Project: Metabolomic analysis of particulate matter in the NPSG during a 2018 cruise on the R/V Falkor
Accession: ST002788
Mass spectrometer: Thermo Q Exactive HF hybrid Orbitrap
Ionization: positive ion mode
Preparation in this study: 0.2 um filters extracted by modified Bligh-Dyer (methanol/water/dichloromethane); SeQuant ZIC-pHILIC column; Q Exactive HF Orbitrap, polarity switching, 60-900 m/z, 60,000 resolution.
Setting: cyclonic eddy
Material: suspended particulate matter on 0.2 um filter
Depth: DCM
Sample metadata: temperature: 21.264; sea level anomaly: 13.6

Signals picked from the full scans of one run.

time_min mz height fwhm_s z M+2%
20.86 253.932 1.9e5 23 - -
20.88 572.807 2.3e5 7 - -
20.88 635.322 1.8e5 11 - -
20.88 360.923 1.3e5 9 - -
20.89 765.743 1.9e5 33 - -
20.89 794.267 1.5e5 8 - -
20.89 359.895 1.4e5 11 - -
20.91 710.286 1.3e5 8 - -
20.91 809.299 1.2e5 9 2 -
20.92 699.294 1.3e5 23 - -
20.92 294.952 1.2e5 8 - -
20.92 536.843 1.2e5 8 - -
20.94 717.772 1.9e5 4 - -
20.94 102.034 1.9e5 88 - -
20.94 845.777 1.4e5 17 - -
20.94 74.061 1.2e5 11 - -
20.95 792.795 2.1e5 19 - -
20.97 660.780 1.7e5 60 - -
20.97 374.892 1.4e5 11 - -
20.98 706.778 1.0e5 5 - -
20.99 684.798 2.8e5 14 - -
20.99 80.954 1.4e5 17 - -
20.99 664.789 1.4e5 6 - -
21.01 629.843 1.8e5 21 - -
21.02 678.816 2.5e5 52 - -
21.02 622.798 2.0e5 11 - -
21.02 95.044 1.7e5 39 - -
21.02 604.321 1.6e5 19 - -
21.04 128.877 1.6e5 13 - -
21.04 135.102 1.2e5 7 - -
21.05 506.874 2.7e5 29 - -
21.05 572.806 2.5e5 9 - -
21.05 129.031 2.3e5 34 - -
21.05 688.303 1.9e5 26 - -
21.05 237.110 1.9e5 19 - -
21.05 760.324 1.8e5 10 - -
21.05 514.833 1.7e5 4 - -
21.05 551.340 1.7e5 11 - -
21.07 721.778 2.7e5 35 - -
21.07 129.062 2.5e5 20 - -
21.07 616.815 2.4e5 33 - -
21.07 360.878 2.3e5 28 - -
21.07 509.349 2.3e5 9 - -
21.07 657.304 2.2e5 30 - -
21.07 123.081 1.8e5 4 - -
21.08 677.313 2.9e5 23 - -
21.08 359.897 1.9e5 5 - -
21.08 876.779 1.8e5 15 - -
21.10 102.975 2.9e5 64 - -
21.10 783.778 2.6e5 61 - -
21.10 753.748 2.2e5 11 - -
21.10 700.799 1.9e5 30 - -
21.10 730.294 1.7e5 12 - -
21.10 798.749 1.3e5 10 - -
21.11 750.805 2.6e5 25 - -
21.11 186.957 2.2e5 28 - -
21.11 540.849 1.9e5 8 - -
21.11 360.922 1.8e5 11 - -
21.13 447.348 2.2e5 4 - -
21.13 560.859 2.2e5 17 - -
21.13 768.781 1.9e5 24 - -
21.13 253.105 1.9e5 39 - -
21.13 767.810 1.4e5 8 - -
21.13 705.807 1.4e5 11 - -
21.13 214.940 1.0e5 7 - -
21.14 827.741 1.6e5 19 - -
21.16 706.841 2.8e5 34 - -
21.16 784.745 2.4e5 30 - -
21.16 874.305 2.4e5 30 - -
21.16 584.312 2.0e5 18 - -
21.16 529.358 1.8e5 22 - -
21.16 142.967 1.5e5 23 - -
21.16 657.805 1.4e5 4 - -
21.16 498.357 1.3e5 14 - -
21.17 719.304 3.0e5 22 - -
21.17 696.853 2.8e5 31 - -
21.17 542.321 2.7e5 6 - -
21.19 792.795 1.9e5 12 - -
21.19 374.858 1.8e5 6 - -
21.19 695.790 1.5e5 15 - -
21.20 730.795 1.5e5 9 - -
21.21 171.099 2.8e5 26 - -
21.21 549.367 2.0e5 13 - -
21.24 790.823 2.6e5 27 - -
21.24 624.831 2.3e5 12 - -
21.24 532.833 1.8e5 30 - -
21.26 865.787 2.9e5 19 - -
21.26 664.850 2.4e5 35 - -
21.26 358.854 1.8e5 8 - -
21.26 505.843 1.7e5 6 - -
21.26 753.747 1.7e5 4 - -
21.26 752.279 1.6e5 7 - -
21.26 61.975 8.2e4 4 - -
21.29 876.278 2.4e5 47 - -
21.29 688.304 2.2e5 9 2 -
21.29 514.834 2.1e5 12 - -
21.29 646.313 2.1e5 46 - -
21.29 551.340 2.0e5 13 - -
21.29 814.278 1.9e5 11 - -
21.29 64.987 1.6e5 72 - -
21.29 772.286 1.5e5 13 - -
21.30 773.757 2.8e5 32 - -
21.30 547.833 2.4e5 19 - -
21.30 315.907 2.3e5 31 - -
21.30 736.309 2.0e5 6 - -
21.30 295.934 2.0e5 21 - -
21.32 647.784 2.9e5 33 - -
21.32 580.367 1.9e5 4 - -
21.32 164.067 1.9e5 10 - -
21.32 114.092 1.6e5 6 - -
21.32 485.881 1.6e5 23 - -
21.32 606.294 1.6e5 11 - -
21.32 717.773 1.4e5 9 - -
21.33 227.283 2.6e5 23 - -
21.33 463.899 2.5e5 23 - -
21.33 845.277 2.4e5 31 - -
21.33 740.817 2.4e5 26 - -
21.33 128.846 2.2e5 13 - -
21.33 719.804 2.1e5 12 - -
21.33 582.840 2.0e5 22 - -
21.33 626.301 1.9e5 9 - -
21.33 851.293 1.1e5 5 - -
21.35 675.780 2.0e5 13 - -
21.35 529.357 2.0e5 16 - -
21.35 780.714 1.8e5 15 - -
21.35 883.763 1.4e5 11 - -
21.36 540.349 2.8e5 32 2 -
21.36 657.305 2.3e5 13 - -
21.36 604.322 2.0e5 11 - -
21.36 553.312 1.7e5 13 - -
21.36 798.750 1.7e5 14 - -
21.36 631.864 1.6e5 15 - -
21.36 209.942 1.6e5 9 - -
21.36 665.791 1.4e5 10 - -
21.38 227.286 2.5e5 8 - -
21.38 129.063 2.5e5 20 - -
21.38 475.875 2.3e5 12 - -
21.38 509.348 2.3e5 19 - -
21.38 820.290 2.1e5 11 - -
21.38 792.798 2.1e5 9 - -
21.38 128.817 1.4e5 7 - -
21.39 697.823 2.9e5 31 - -
21.39 753.747 2.9e5 9 - -
21.39 525.900 2.8e5 19 - -
21.39 359.922 2.5e5 75 - -
21.39 253.932 2.3e5 17 - -
21.39 839.799 2.2e5 11 - -
21.39 615.313 2.2e5 24 - -
21.39 448.888 1.9e5 15 - -
21.39 421.871 1.3e5 6 - -
21.41 761.796 3.0e5 38 - -
21.41 578.835 2.9e5 13 - -
21.41 516.834 1.9e5 7 - -
21.42 731.765 2.7e5 11 - -
21.42 664.789 2.5e5 19 - -
21.42 536.843 2.5e5 19 - -
21.42 129.062 2.4e5 29 - -
21.42 629.844 2.3e5 11 - -
21.42 726.790 2.0e5 7 - -
21.42 736.311 1.8e5 7 - -
21.42 470.870 1.5e5 12 - -
21.42 794.268 1.5e5 16 - -
21.42 531.331 1.5e5 8 - -
21.42 254.932 1.3e5 9 - -
21.42 498.358 1.3e5 14 - -
21.44 708.814 3.0e5 31 - -
21.44 379.917 2.8e5 16 - -
21.44 196.941 2.8e5 32 - -
21.44 841.771 2.5e5 72 - -
21.44 386.887 2.3e5 33 - -
21.44 865.788 2.1e5 6 - -
21.44 292.883 2.0e5 16 - -
21.44 622.798 2.0e5 16 - -
21.44 695.791 1.7e5 4 - -
21.44 668.295 1.6e5 8 - -
21.44 613.780 1.4e5 15 - -
21.45 144.982 1.4e5 11 - -
21.46 799.781 2.8e5 17 - -
21.46 549.806 2.6e5 8 - -
21.46 767.808 2.6e5 12 - -
21.46 224.912 2.3e5 19 - -
21.46 653.798 1.8e5 17 - -
21.48 673.807 2.9e5 10 - -
21.48 558.825 2.1e5 6 - -
21.48 684.799 2.1e5 4 - -
21.48 876.779 1.8e5 13 - -
21.48 92.037 1.1e5 6 - -
21.49 589.825 3.0e5 17 - -
21.49 82.538 2.4e5 33 - -
21.49 567.843 2.2e5 29 - -
21.49 360.878 2.1e5 6 - -
21.49 805.761 2.0e5 8 - -
21.49 547.882 1.8e5 19 - -
21.49 706.780 1.6e5 7 - -
21.56 125.071 6.4e4 4 - -
